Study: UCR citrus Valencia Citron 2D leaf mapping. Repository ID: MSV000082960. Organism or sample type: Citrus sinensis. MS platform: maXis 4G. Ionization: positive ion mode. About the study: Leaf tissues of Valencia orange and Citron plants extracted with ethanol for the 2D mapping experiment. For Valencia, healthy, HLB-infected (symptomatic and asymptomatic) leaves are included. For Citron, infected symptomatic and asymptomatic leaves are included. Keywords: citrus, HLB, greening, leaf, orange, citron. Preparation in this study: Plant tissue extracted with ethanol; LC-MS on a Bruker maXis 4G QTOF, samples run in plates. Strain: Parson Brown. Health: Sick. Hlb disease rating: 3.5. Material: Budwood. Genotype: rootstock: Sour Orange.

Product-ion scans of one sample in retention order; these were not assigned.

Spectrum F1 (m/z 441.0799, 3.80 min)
150.063 5
162.034 5
163.072 7
179.015 7
180.072 7
196.028 6
212.001 7
213.144 17
221.091 5
267.086 5
268.103 5
271.045 8
292.047 7
295.075 19
299.156 6
303.089 7
313.337 7
318.943 5
319.040 7
326.087 6
328.101 5
339.119 7
351.976 5
352.139 5
353.093 5
362.091 6
370.921 5
370.996 5
380.075 5
386.070 7
399.108 7
420.939 5
434.127 13
435.125 6
435.170 7
441.084 100

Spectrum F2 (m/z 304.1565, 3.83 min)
83.049 6
113.966 6
123.044 9
132.053 8
137.060 10
144.137 6
145.020 6
155.069 8
175.049 7
193.083 11
193.110 9
205.054 9
213.047 8
219.018 19
227.068 10
228.959 7
244.107 6
245.120 11
250.937 7
253.098 9
257.152 7
259.099 100
263.069 9
266.017 8
267.209 5
271.096 7
275.020 9
281.024 11
281.074 11
285.042 7
285.099 9
290.084 25
296.079 9

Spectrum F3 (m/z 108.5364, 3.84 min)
87.005 10
98.016 23
98.513 100
98.596 5
99.733 9
105.538 15

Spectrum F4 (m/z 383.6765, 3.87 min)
136.096 1
156.990 1
203.102 2
207.069 1
208.105 1
222.067 3
229.081 1
239.124 1
243.148 2
257.126 1
263.138 1
267.108 1
269.079 1
272.064 2
279.116 1
291.133 1
298.127 2
304.125 2
313.135 3
321.164 1
335.173 1
341.179 1
343.241 1
354.672 3
355.904 2
360.677 3
361.179 1
361.675 2
363.164 1
368.677 4
369.677 4
374.669 10
375.171 3
377.167 2
383.675 100

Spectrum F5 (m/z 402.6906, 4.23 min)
130.065 10
131.069 1
170.059 1
173.075 1
181.024 1
230.051 1
245.225 1
247.125 1
261.114 1
263.109 1
271.106 1
275.132 1
278.121 1
281.093 1
284.094 1
296.132 1
321.723 1
331.149 1
331.665 1
332.112 1
338.163 1
338.663 1
339.102 1
353.110 1
353.150 1
353.667 1
354.169 1
356.908 1
360.186 2
361.058 1
372.067 1
388.696 1
389.697 1
393.689 1
395.182 1
402.691 100

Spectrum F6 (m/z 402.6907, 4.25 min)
115.052 1
125.059 1
130.065 13
131.071 1
142.065 1
170.068 2
177.007 1
177.028 1
191.106 1
226.081 1
235.098 1
258.121 1
265.063 1
267.109 1
274.114 1
291.115 1
292.896 1
303.143 1
310.143 1
312.145 1
314.096 1
330.115 1
335.114 1
338.157 1
338.654 2
339.159 1
340.163 1
349.055 2
353.166 4
360.179 2
366.683 2
371.157 1
386.437 1
388.697 3
389.191 2
402.690 100

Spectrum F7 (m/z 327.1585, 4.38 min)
141.027 8
155.012 8
160.090 8
165.072 5
175.052 9
183.078 5
187.040 7
203.038 7
203.078 8
204.940 7
215.071 6
217.057 6
225.035 6
225.096 10
227.080 8
229.081 7
239.068 14
250.041 6
255.066 21
255.094 6
258.085 9
259.093 5
271.042 8
271.100 28
282.080 5
282.930 9
285.100 8
291.077 7
293.092 9
297.107 22
298.112 10
304.886 8
315.083 9
321.075 7
325.083 6
327.163 100

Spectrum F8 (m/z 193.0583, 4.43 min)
81.074 37
111.080 36
123.961 36
124.048 39
142.027 28
143.087 48
152.948 33
153.125 31
159.116 36
160.018 36
161.041 54
167.018 30
170.045 100
176.008 33
177.042 48
177.124 33
178.063 49
184.218 25
185.102 31
187.032 25
190.037 27

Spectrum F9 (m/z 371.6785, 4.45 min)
163.149 7
165.057 6
198.951 7
201.060 7
204.097 7
207.062 8
229.059 8
230.087 10
237.085 7
240.910 8
259.098 11
285.129 10
287.119 9
311.873 6
312.673 8
314.135 6
317.136 8
326.109 7
327.152 16
327.658 21
328.165 6
328.657 18
328.929 7
329.856 6
329.877 6
340.657 12
341.159 6
349.049 7
349.662 10
351.188 13
353.667 13
353.907 8
354.878 8
362.672 16
364.686 7
371.673 100

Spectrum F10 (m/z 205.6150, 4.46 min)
120.046 8
130.870 8
133.042 9
136.070 5
137.068 8
142.056 6
143.999 11
144.063 6
146.077 7
148.978 6
152.032 10
162.008 14
163.143 6
171.119 6
172.114 9
174.983 9
176.094 6
177.060 7
185.102 19
187.067 6
187.088 5
191.054 8
194.049 6
194.107 100
197.028 6
200.036 6
203.082 14
203.111 84

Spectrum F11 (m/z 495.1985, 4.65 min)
111.004 16
128.947 12
132.905 12
141.073 8
153.048 11
162.061 8
191.031 8
234.927 9
251.066 21
260.098 10
261.182 10
265.086 17
266.026 13
266.079 8
267.099 48
269.081 26
274.076 15
330.883 11
331.051 9
337.097 8
351.360 13
361.382 9
366.859 11
372.820 14
373.143 10
386.132 8
396.140 12
413.245 16
430.840 9
430.872 8
456.170 9
465.993 8
468.771 9
477.846 8
492.253 14
495.206 100

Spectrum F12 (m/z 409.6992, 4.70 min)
130.066 9
169.078 1
170.065 1
324.664 1
326.147 1
330.125 1
331.174 1
332.173 1
339.664 1
345.170 3
345.673 1
360.180 1
360.685 1
367.186 1
374.183 1
395.693 1
396.197 1
400.690 1
409.699 100

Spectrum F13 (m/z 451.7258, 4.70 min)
155.084 3
171.862 3
195.107 2
229.090 3
254.098 3
258.029 3
266.129 3
268.096 3
270.132 2
292.901 2
300.089 2
304.100 2
305.093 3
312.236 3
324.049 2
346.164 3
347.245 2
351.170 2
369.859 2
370.889 3
378.838 3
388.202 10
388.886 3
396.166 3
402.695 10
405.969 3
409.704 3
410.167 3
410.197 2
421.442 3
425.868 2
438.226 3
441.688 3
443.162 2
449.144 3
451.729 100

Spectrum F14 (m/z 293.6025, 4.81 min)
85.100 9
96.013 8
142.021 9
145.019 13
147.115 12
155.089 12
162.062 10
163.956 9
166.059 13
174.043 11
180.078 8
181.101 9
186.062 8
194.076 9
196.075 11
199.096 17
203.194 17
207.057 11
208.093 10
211.065 8
224.099 11
235.081 14
240.082 9
248.941 9
251.072 52
268.096 16
269.077 29
270.058 9
273.089 25
274.138 9
281.073 9
282.095 100
282.264 9
282.354 9
283.091 13
285.101 14

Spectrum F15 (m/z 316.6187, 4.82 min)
95.013 5
149.060 9
200.079 5
207.085 6
215.084 5
229.093 4
273.094 17
282.095 100
283.098 7
291.099 7
294.106 13
295.107 4
305.108 8
315.095 5

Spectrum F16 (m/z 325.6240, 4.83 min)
95.014 34
116.060 26
129.993 29
131.048 28
159.079 23
179.089 33
183.120 24
192.069 34
203.082 31
211.074 22
216.078 23
217.005 28
221.025 28
239.071 48
242.078 43
243.100 24
251.136 27
256.067 24
259.096 43
268.088 22
271.096 72
272.068 30
278.923 22
282.094 78
284.092 36
284.802 40
285.108 100
285.285 32
293.087 26
294.106 52
297.117 56
303.121 32
305.036 33
305.111 42
312.079 59
317.095 24

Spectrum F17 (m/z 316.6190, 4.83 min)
149.063 10
150.060 5
197.080 5
199.081 5
260.098 4
268.096 5
273.086 7
282.094 100
291.096 8
294.104 19

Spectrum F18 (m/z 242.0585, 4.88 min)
95.086 21
115.057 13
131.060 28
152.062 15
154.079 14
159.049 37
163.041 15
166.029 9
173.060 18
175.048 37
181.017 24
185.058 21
187.041 19
189.057 100
190.020 66
190.056 15
201.056 36
203.100 18
212.009 24
212.034 21
213.020 24
213.056 21
213.087 37
216.068 20
218.070 22
221.044 29
222.018 36
223.024 17
225.997 19
226.187 19
226.944 25
228.039 17
231.058 55
234.960 26
235.086 10
238.012 23

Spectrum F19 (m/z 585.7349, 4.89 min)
130.067 25
132.084 3
159.093 8
170.061 7
171.063 4
188.016 3
276.057 2
278.063 4
285.065 3
323.020 3
341.130 2
343.669 3
351.114 3
379.752 3
418.118 4
435.172 3
441.179 6
441.342 3
442.693 3
451.168 3
479.194 4
485.951 3
486.205 3
492.696 6
499.691 3
528.219 5
528.341 3
529.732 4
537.186 3
537.234 3
549.739 4
561.003 3
571.565 3
579.248 4
581.251 3
585.732 100

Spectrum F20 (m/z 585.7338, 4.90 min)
130.065 8
131.073 4
169.059 3
170.055 8
185.209 4
226.118 4
260.096 4
262.095 3
272.116 4
329.094 3
339.030 3
341.076 3
345.114 4
367.154 4
395.425 3
419.156 4
419.845 4
428.683 3
450.932 4
458.208 3
465.682 4
468.204 3
487.202 3
488.326 4
506.821 3
514.068 3
514.216 5
519.272 4
527.736 3
529.197 5
537.245 3
549.728 3
571.724 5
576.725 4
577.232 6
585.731 100

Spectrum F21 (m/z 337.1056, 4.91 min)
83.023 8
119.051 6
156.087 8
189.054 8
196.117 4
229.085 5
243.026 9
245.121 5
250.926 8
260.094 9
260.914 12
264.152 6
273.143 9
284.032 11
286.886 5
290.878 7
294.135 5
294.922 13
295.740 5
295.910 11
296.920 7
298.922 8
301.836 7
303.042 5
303.110 9
312.931 7
314.029 6
314.942 14
320.939 9
324.091 8
337.106 100

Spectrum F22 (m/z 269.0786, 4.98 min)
110.068 7
133.101 7
136.063 9
163.007 13
167.055 5
171.065 5
172.037 5
186.055 4
212.083 6
213.958 10
214.052 15
215.059 6
226.989 7
228.067 17
229.081 18
240.856 5
242.925 5
244.942 7
251.072 6
257.024 8
257.066 100

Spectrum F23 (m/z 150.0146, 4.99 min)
120.027 8
128.019 9
132.002 22
132.100 10
148.015 17
150.014 100

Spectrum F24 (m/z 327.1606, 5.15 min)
99.987 5
161.999 7
167.085 4
168.061 6
181.063 5
183.061 9
203.025 7
213.088 5
215.031 5
217.034 5
217.058 5
221.909 5
226.096 4
229.097 6
230.932 7
232.939 5
239.073 13
241.088 7
244.115 7
253.122 5
254.058 11
255.071 7
257.088 6
259.094 15
260.906 7
271.092 8
271.933 5
285.113 15
285.142 6
297.098 4
297.938 7
298.118 4
302.102 6
308.059 7
325.271 5
327.162 100

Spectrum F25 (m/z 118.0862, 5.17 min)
118.086 100
118.124 14

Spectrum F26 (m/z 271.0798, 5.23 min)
105.033 12
106.039 25
161.022 16
177.162 15
180.009 11
181.020 17
189.015 17
190.021 15
204.016 13
213.029 14
218.967 15
220.027 15
222.921 13
230.924 17
233.038 100
235.171 17
236.023 28
236.049 13
238.917 16
241.054 33
242.046 25
244.034 28
250.746 11
251.040 44
251.069 11
252.057 73
252.112 13
253.036 13
254.054 25
254.253 12
254.937 11
257.067 32
260.074 21
260.916 11
269.099 17
269.204 16

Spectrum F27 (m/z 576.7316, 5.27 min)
85.053 9
103.892 10
130.061 14
187.045 10
187.094 24
243.065 10
264.093 12
305.031 10
345.248 25
349.143 14
355.864 11
361.200 10
362.848 9
387.450 10
396.011 10
406.839 14
428.847 10
429.362 11
431.230 11
439.347 9
460.720 16
473.870 11
479.707 10
499.785 9
506.829 20
523.891 12
530.076 10
533.419 11
537.209 100
538.214 9
541.801 9
541.861 12
554.208 9
559.265 13
561.393 11
576.729 33

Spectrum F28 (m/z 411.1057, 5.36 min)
101.054 11
132.020 11
185.127 21
259.088 12
274.903 13
280.084 14
281.845 18
286.084 18
290.846 14
292.901 14
293.347 11
293.902 14
295.099 15
313.092 11
328.935 22
329.940 17
330.378 11
332.864 13
332.895 14
333.060 11
336.886 16
343.163 11
349.860 14
354.875 14
359.260 13
368.892 15
369.897 13
370.870 9
371.436 14
371.885 33
372.892 9
378.067 9
387.947 20
388.891 100
409.197 12
411.109 63

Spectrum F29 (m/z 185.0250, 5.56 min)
84.959 43
110.008 43
119.994 34
125.031 26
128.062 21
133.983 52
138.965 34
142.985 79
143.026 59
143.996 29
155.088 100
157.145 57
161.036 48
162.038 72
163.002 31
170.044 91
171.044 50
172.037 24
172.976 43
182.052 41

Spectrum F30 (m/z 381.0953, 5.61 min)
80.947 7
161.101 6
171.036 7
176.986 12
231.081 8
237.932 10
242.078 6
243.065 6
249.920 13
250.040 12
257.082 7
271.132 8
282.023 10
290.896 8
290.977 7
297.138 9
310.175 11
310.887 9
313.097 8
313.144 32
329.160 8
330.831 8
330.880 10
336.090 9
341.174 8
346.861 7
348.105 15
350.355 8
362.248 8
363.172 8
365.119 12
366.072 13
371.105 7
374.152 13
377.060 11
381.101 100

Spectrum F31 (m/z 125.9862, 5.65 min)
84.959 100
102.970 13
115.016 5
120.973 10

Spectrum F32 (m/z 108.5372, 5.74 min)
96.010 10
97.731 6
98.513 100
104.040 19
106.524 8

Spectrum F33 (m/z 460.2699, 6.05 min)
83.047 5
107.080 7
119.084 98
120.090 27
121.090 6
134.995 4
135.080 44
145.028 5
148.070 6
151.110 6
178.059 5
203.095 5
233.059 4
241.918 5
242.085 4
247.047 4
269.918 7
271.054 5
281.135 8
282.138 6
295.117 4
295.903 5
334.887 4
350.112 6
350.137 8
363.029 6
372.889 4
381.171 5
382.963 5
405.806 7
407.462 5
415.156 11
415.215 100
416.206 24
445.030 7
460.271 84

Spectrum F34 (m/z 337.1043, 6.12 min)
159.031 6
178.038 7
195.063 6
213.058 8
229.089 11
255.075 7
257.944 6
263.892 9
266.955 4
280.063 5
284.050 4
288.063 8
291.061 7
291.079 9
294.917 11
296.908 3
305.087 5
307.079 4
308.900 7
309.233 9
310.065 3
310.921 7
312.935 10
313.911 5
321.924 9
325.962 6
326.916 5
332.935 6
335.219 32
337.103 100

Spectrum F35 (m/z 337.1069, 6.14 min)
80.949 8
177.042 8
177.072 13
203.037 8
222.929 7
224.899 6
225.980 9
226.943 8
227.046 8
230.920 9
233.105 10
233.986 10
251.079 6
257.083 7
264.081 10
265.138 9
267.056 12
272.060 9
272.883 7
287.070 10
289.932 12
291.086 9
294.921 18
297.893 10
301.891 13
308.899 9
310.056 8
311.903 9
316.911 9
317.944 12
323.935 10
326.926 9
327.862 8
327.914 9
335.216 23
337.105 100

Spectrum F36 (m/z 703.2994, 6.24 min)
252.911 3
315.253 3
403.387 3
448.192 3
470.155 4
482.169 5
484.198 3
485.169 4
495.143 3
497.183 11
498.186 15
502.769 3
515.202 3
521.818 3
529.170 3
537.299 4
541.173 4
556.205 5
557.204 5
559.235 3
574.752 3
617.388 3
620.750 3
632.236 3
638.735 3
640.744 3
657.256 17
657.639 3
658.260 10
659.258 12
660.268 10
685.279 6
699.359 11
700.362 21
701.364 13
703.299 100

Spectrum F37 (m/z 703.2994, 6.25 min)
191.012 4
390.862 5
390.909 3
483.167 5
484.182 7
491.592 3
497.181 8
498.158 3
499.189 8
518.421 4
521.572 3
525.209 4
539.307 3
542.182 4
556.195 5
557.208 4
558.191 6
561.214 3
572.184 4
576.894 5
594.975 4
601.729 4
629.231 5
630.236 8
631.238 6
633.236 4
657.213 4
657.256 15
658.262 15
659.236 4
659.283 6
660.274 7
686.307 5
699.349 5
700.354 7
703.298 100

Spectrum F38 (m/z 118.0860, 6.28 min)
116.961 2
117.058 5
117.862 5
118.088 100
118.123 19

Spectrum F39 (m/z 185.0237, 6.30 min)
98.988 14
117.980 8
120.054 10
143.999 6
148.029 10
152.029 19
152.948 10
160.975 7
161.035 29
163.967 8
170.043 100
171.042 9
172.939 11
172.965 10
172.999 10
174.979 15
179.046 20
180.048 15
181.972 12
182.970 8

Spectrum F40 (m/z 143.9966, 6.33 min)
78.997 14
83.049 11
84.958 52
99.001 13
102.973 14
106.006 12
114.964 5
120.027 10
121.964 17
122.016 100
125.980 6
139.919 8
140.027 15
140.069 7
143.998 34
